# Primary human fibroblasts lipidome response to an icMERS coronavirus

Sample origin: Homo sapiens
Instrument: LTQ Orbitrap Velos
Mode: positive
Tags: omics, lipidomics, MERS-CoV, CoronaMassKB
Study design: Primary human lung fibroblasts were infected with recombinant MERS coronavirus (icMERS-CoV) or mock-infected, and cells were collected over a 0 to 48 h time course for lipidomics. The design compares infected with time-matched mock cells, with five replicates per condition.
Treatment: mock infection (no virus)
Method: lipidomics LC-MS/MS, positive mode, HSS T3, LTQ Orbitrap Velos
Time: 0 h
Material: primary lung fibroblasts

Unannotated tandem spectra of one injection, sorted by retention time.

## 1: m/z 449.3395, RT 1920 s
mz[433.1872] = 0.068
mz[432.4587] = 0.078
mz[431.4474] = 1.000
mz[417.4983] = 0.059
mz[413.4505] = 0.107
mz[406.1713] = 0.047
mz[405.4116] = 0.069
mz[404.4060] = 0.061
mz[403.4599] = 0.133
mz[393.3755] = 0.186
mz[392.3925] = 0.116
mz[391.2934] = 0.235
mz[389.3075] = 0.293
mz[376.3438] = 0.140
mz[375.3686] = 0.103
mz[181.1481] = 0.049
mz[153.0308] = 0.048
mz[137.1057] = 0.054

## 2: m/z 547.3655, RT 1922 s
mz[530.4761] = 0.584
mz[529.4974] = 1.000
mz[528.8698] = 0.193
mz[515.4183] = 0.105
mz[511.2476] = 0.136
mz[491.3249] = 0.125
mz[489.4526] = 0.128
mz[488.4394] = 0.228
mz[487.3974] = 0.362
mz[485.3181] = 0.134
mz[483.7506] = 0.098
mz[470.4239] = 0.119
mz[463.4593] = 0.107
mz[462.0603] = 0.130
mz[432.4369] = 0.095
mz[428.4464] = 0.129
mz[427.4186] = 0.177
mz[417.4633] = 0.110

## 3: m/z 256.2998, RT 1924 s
mz[239.1384] = 1.000
mz[220.2433] = 0.092
mz[214.2201] = 0.447
mz[213.0386] = 0.112
mz[199.1302] = 0.044
mz[197.1131] = 0.045
mz[196.2407] = 0.267
mz[187.1937] = 0.059
mz[181.0429] = 0.056
mz[172.2066] = 0.075
mz[164.0846] = 0.113
mz[152.1922] = 0.077
mz[146.0541] = 0.054
mz[133.1316] = 0.090
mz[112.8484] = 0.096
mz[81.0483] = 0.056
mz[57.0031] = 0.077

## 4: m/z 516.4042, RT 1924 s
mz[500.1733] = 0.102
mz[460.2701] = 0.517
mz[420.8643] = 0.114
mz[404.2055] = 1.000
mz[403.2011] = 0.355
mz[389.3395] = 0.247
mz[355.7491] = 0.100
mz[348.1488] = 0.101
mz[345.2057] = 0.171
mz[339.6586] = 0.103
mz[334.7727] = 0.099
mz[303.7925] = 0.113
mz[292.3401] = 0.098
mz[251.1642] = 0.184
mz[233.8894] = 0.099
mz[209.1588] = 0.113
mz[205.1622] = 0.124

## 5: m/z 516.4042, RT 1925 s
mz[499.5321] = 0.145
mz[498.5396] = 0.360
mz[497.2784] = 0.040
mz[471.4803] = 0.485
mz[470.6660] = 0.068
mz[460.3996] = 1.000
mz[459.5342] = 0.132
mz[458.8257] = 0.069
mz[456.5250] = 0.101
mz[453.4651] = 0.104
mz[404.3975] = 0.104
mz[345.2112] = 0.068
mz[251.2588] = 0.040

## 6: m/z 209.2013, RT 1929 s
mz[192.2376] = 0.173
mz[182.1469] = 1.000
mz[168.1040] = 0.452
mz[167.1635] = 0.629
mz[153.0257] = 0.357
mz[152.0159] = 0.163
mz[151.1213] = 0.298
mz[149.9855] = 0.663
mz[149.0465] = 0.850
mz[139.1116] = 0.409
mz[135.1508] = 0.534
mz[133.0714] = 0.233
mz[131.0834] = 0.268
mz[127.0329] = 0.116
mz[123.0760] = 0.125
mz[112.1085] = 0.123
mz[83.0196] = 0.073

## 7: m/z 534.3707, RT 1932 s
mz[489.3130] = 0.296
mz[433.2502] = 0.973
mz[377.1876] = 1.000
mz[321.1247] = 0.054

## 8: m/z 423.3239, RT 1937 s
mz[406.3645] = 0.224
mz[405.3919] = 1.000
mz[387.4790] = 0.066
mz[382.3672] = 0.363
mz[378.3719] = 0.072
mz[375.4446] = 0.104
mz[367.4267] = 0.081
mz[363.3787] = 0.146
mz[349.3474] = 0.049
mz[339.2513] = 0.041
mz[319.3372] = 0.042
mz[267.1950] = 0.055
mz[140.1520] = 0.068

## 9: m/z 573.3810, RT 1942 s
mz[564.1559] = 0.146
mz[556.5479] = 0.194
mz[555.5312] = 1.000
mz[554.5660] = 0.180
mz[538.6802] = 0.074
mz[528.6336] = 0.152
mz[527.9642] = 0.132
mz[517.5323] = 0.114
mz[515.4460] = 0.260
mz[513.5040] = 0.217
mz[510.7039] = 0.151
mz[499.5564] = 0.059
mz[476.5735] = 0.074
mz[460.5190] = 0.060
mz[458.2869] = 0.065
mz[426.4984] = 0.068
mz[400.2144] = 0.083
mz[289.1876] = 0.058

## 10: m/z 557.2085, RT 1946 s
mz[540.0649] = 1.000
mz[538.5576] = 0.046
mz[339.9879] = 0.127
mz[183.1798] = 0.102

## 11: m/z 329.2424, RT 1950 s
mz[312.2227] = 0.125
mz[311.2199] = 0.379
mz[310.3484] = 0.093
mz[299.2300] = 0.129
mz[284.1944] = 0.063
mz[283.3195] = 0.086
mz[273.2300] = 0.422
mz[269.1912] = 0.149
mz[252.9691] = 1.000
mz[251.0109] = 0.464
mz[231.1434] = 0.108
mz[219.1977] = 0.209
mz[217.1080] = 0.071
mz[209.0066] = 0.070
mz[207.1443] = 0.099
mz[197.2122] = 0.096
mz[174.9730] = 0.088
mz[123.0649] = 0.055

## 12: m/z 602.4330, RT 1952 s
mz[594.1041] = 0.113
mz[585.4272] = 0.603
mz[584.5529] = 1.000
mz[580.2445] = 0.127
mz[566.3421] = 0.115
mz[558.2874] = 0.110
mz[557.4057] = 0.210
mz[555.4103] = 0.160
mz[544.4773] = 0.131
mz[543.7744] = 0.137
mz[542.2834] = 0.106
mz[539.5659] = 0.323
mz[529.5146] = 0.144
mz[521.5146] = 0.107
mz[515.4000] = 0.935
mz[490.4236] = 0.107
mz[329.2361] = 0.124
mz[317.9700] = 0.108

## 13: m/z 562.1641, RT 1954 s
mz[562.1636] = 0.092
mz[517.3344] = 0.134
mz[516.3287] = 0.220
mz[461.2711] = 0.227
mz[460.2690] = 0.567
mz[459.2638] = 0.098
mz[405.2081] = 0.175
mz[404.2068] = 0.388
mz[403.2034] = 0.155
mz[362.2871] = 0.161
mz[361.2844] = 1.000

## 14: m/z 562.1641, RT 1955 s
mz[544.6240] = 0.042
mz[517.3848] = 1.000
mz[516.4111] = 0.725
mz[515.5103] = 0.077
mz[362.4036] = 0.053
mz[361.3094] = 0.157

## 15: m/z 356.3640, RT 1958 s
mz[347.1295] = 0.220
mz[338.3418] = 1.000
mz[335.8409] = 0.155
mz[326.3441] = 0.204
mz[324.3273] = 0.322
mz[300.3258] = 0.378
mz[296.3286] = 0.396
mz[295.3006] = 0.410
mz[286.0133] = 0.312
mz[210.1472] = 0.190
mz[195.1954] = 0.180
mz[162.1472] = 0.161
mz[90.0546] = 0.467

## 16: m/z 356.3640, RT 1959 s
mz[339.2910] = 0.366
mz[338.4130] = 1.000
mz[328.3871] = 0.122
mz[326.3582] = 0.170
mz[314.3261] = 0.055
mz[313.1994] = 0.040
mz[310.3653] = 0.095
mz[299.1764] = 0.061
mz[298.0776] = 0.042
mz[268.0757] = 0.073
mz[90.0082] = 0.068

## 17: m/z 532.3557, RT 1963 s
mz[515.4597] = 0.930
mz[514.3922] = 1.000
mz[497.3138] = 0.210
mz[487.3788] = 0.126
mz[486.3877] = 0.101
mz[477.4329] = 0.081
mz[476.3779] = 0.882
mz[475.3327] = 0.195
mz[474.3308] = 0.151
mz[473.3429] = 0.212
mz[472.4589] = 0.161
mz[469.8007] = 0.215
mz[457.5178] = 0.098
mz[447.2722] = 0.226
mz[420.4370] = 0.093
mz[419.2620] = 0.098
mz[406.3384] = 0.085
mz[389.7781] = 0.087

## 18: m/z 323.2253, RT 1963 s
mz[323.2254] = 1.000
mz[305.2818] = 0.007
mz[265.2514] = 0.007
mz[137.1326] = 0.010
mz[123.1166] = 0.012
mz[111.1163] = 0.006
mz[109.1010] = 0.013
mz[97.1007] = 0.005
mz[95.0850] = 0.009

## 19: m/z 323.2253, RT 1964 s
mz[306.2518] = 0.230
mz[305.3629] = 1.000
mz[267.2075] = 0.148
mz[265.3109] = 0.242
mz[263.2014] = 0.133
mz[253.3112] = 0.096
mz[239.2058] = 0.119
mz[221.2485] = 0.073
mz[211.2235] = 0.067
mz[155.0863] = 0.074
mz[151.1172] = 0.085
mz[137.1758] = 0.111
mz[123.0961] = 0.068
mz[111.0244] = 0.112
mz[109.0685] = 0.126
mz[97.0858] = 0.087
mz[95.1044] = 0.085
mz[81.0493] = 0.062

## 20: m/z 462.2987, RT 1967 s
mz[179.0352] = 0.563
mz[178.0273] = 1.000
mz[163.0038] = 0.278
mz[162.0087] = 0.943
mz[138.9926] = 0.131
mz[137.0008] = 0.344
mz[120.9817] = 0.079

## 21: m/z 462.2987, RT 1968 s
mz[445.3454] = 0.250
mz[319.1823] = 0.177
mz[178.9241] = 0.152
mz[177.9618] = 1.000
mz[163.0126] = 0.044
mz[161.9380] = 0.375
mz[136.9546] = 0.184
mz[120.9297] = 0.041

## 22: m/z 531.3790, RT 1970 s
mz[475.3462] = 1.000
mz[474.4333] = 0.125
mz[473.4719] = 0.090
mz[472.5168] = 0.047
mz[471.4663] = 0.157
mz[419.3531] = 0.107

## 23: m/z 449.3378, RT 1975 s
mz[432.5207] = 0.109
mz[431.4501] = 1.000
mz[430.2903] = 0.041
mz[413.4377] = 0.125
mz[408.0973] = 0.090
mz[404.4479] = 0.127
mz[393.3488] = 0.041
mz[391.4142] = 0.231
mz[390.2788] = 0.061
mz[389.4146] = 0.176
mz[359.4355] = 0.052
mz[337.3155] = 0.053
mz[336.3292] = 0.081
mz[291.2055] = 0.044
mz[165.1081] = 0.066

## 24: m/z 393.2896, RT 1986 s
mz[376.3581] = 0.547
mz[375.2982] = 0.771
mz[351.3702] = 0.092
mz[335.3670] = 0.549
mz[333.3464] = 0.147
mz[281.1097] = 1.000
mz[280.1507] = 0.625
mz[279.2476] = 0.177
mz[263.1602] = 0.204
mz[262.0734] = 0.129
mz[168.0152] = 0.212
mz[166.9905] = 0.101
mz[150.9173] = 0.502
mz[149.9384] = 0.821
mz[148.9253] = 0.869
mz[114.0448] = 0.208
mz[113.0391] = 0.307
mz[71.0344] = 0.140

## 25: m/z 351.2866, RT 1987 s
mz[349.2810] = 0.072
mz[334.2742] = 0.138
mz[333.3992] = 1.000
mz[315.3750] = 0.278
mz[295.3702] = 0.109
mz[293.3093] = 0.097
mz[281.2919] = 0.161
mz[253.2780] = 0.063
mz[235.2664] = 0.083
mz[207.2047] = 0.115
mz[197.1684] = 0.069
mz[165.1452] = 0.096
mz[151.1340] = 0.114
mz[141.1444] = 0.070
mz[123.1115] = 0.137
mz[109.0975] = 0.097
mz[97.0788] = 0.078
mz[95.0862] = 0.084

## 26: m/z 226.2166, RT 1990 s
mz[209.2406] = 0.750
mz[208.1524] = 1.000
mz[193.1651] = 0.182
mz[184.1744] = 0.067
mz[181.1575] = 0.083
mz[180.2285] = 0.242
mz[169.2116] = 0.131
mz[168.1215] = 0.130
mz[167.1665] = 0.467
mz[166.1618] = 0.702
mz[162.0103] = 0.074
mz[151.1921] = 0.054
mz[150.0858] = 0.105
mz[138.0732] = 0.084
mz[129.0063] = 0.060
mz[128.0632] = 0.069
mz[111.0555] = 0.063
mz[86.1154] = 0.661

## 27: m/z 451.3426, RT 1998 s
mz[434.3789] = 0.178
mz[433.4866] = 1.000
mz[415.4298] = 0.186
mz[408.0711] = 0.048
mz[406.3654] = 0.044
mz[405.2815] = 0.053
mz[395.2680] = 0.089
mz[392.2990] = 0.124
mz[391.3586] = 0.217
mz[378.4509] = 0.054
mz[377.2710] = 0.052
mz[369.4245] = 0.047
mz[367.1978] = 0.047
mz[293.2438] = 0.068
mz[225.0349] = 0.052
mz[181.2315] = 0.083
mz[153.1489] = 0.084
mz[139.1209] = 0.069

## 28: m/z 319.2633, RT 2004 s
mz[301.2299] = 0.541
mz[287.2305] = 1.000
mz[269.2579] = 0.406
mz[259.1979] = 0.167
mz[249.2740] = 0.167
mz[245.2576] = 0.136
mz[237.2244] = 0.086
mz[235.1647] = 0.380
mz[207.1078] = 0.111
mz[205.1839] = 0.137
mz[203.1760] = 0.196
mz[191.2373] = 0.097
mz[189.1913] = 0.119
mz[177.0767] = 0.096
mz[163.1357] = 0.076
mz[151.0491] = 0.159
mz[137.1491] = 0.100
mz[121.1135] = 0.091

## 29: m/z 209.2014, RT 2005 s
mz[191.0944] = 1.000
mz[185.9315] = 0.080
mz[182.1894] = 0.193
mz[181.1741] = 0.140
mz[173.1767] = 0.107
mz[168.0535] = 0.085
mz[167.1491] = 0.229
mz[151.0991] = 0.124
mz[149.0978] = 0.490
mz[57.0308] = 0.055

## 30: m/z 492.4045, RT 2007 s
mz[484.8293] = 0.155
mz[483.9503] = 0.212
mz[475.4604] = 0.871
mz[474.5148] = 1.000
mz[473.3971] = 0.177
mz[464.1443] = 0.110
mz[462.4286] = 0.110
mz[448.4418] = 0.109
mz[447.4892] = 0.486
mz[436.4801] = 0.089
mz[434.4548] = 0.163
mz[433.3046] = 0.143
mz[432.3647] = 0.141
mz[366.2867] = 0.115
mz[358.6635] = 0.090
mz[355.3400] = 0.088
mz[275.1632] = 0.150
mz[184.1777] = 0.098
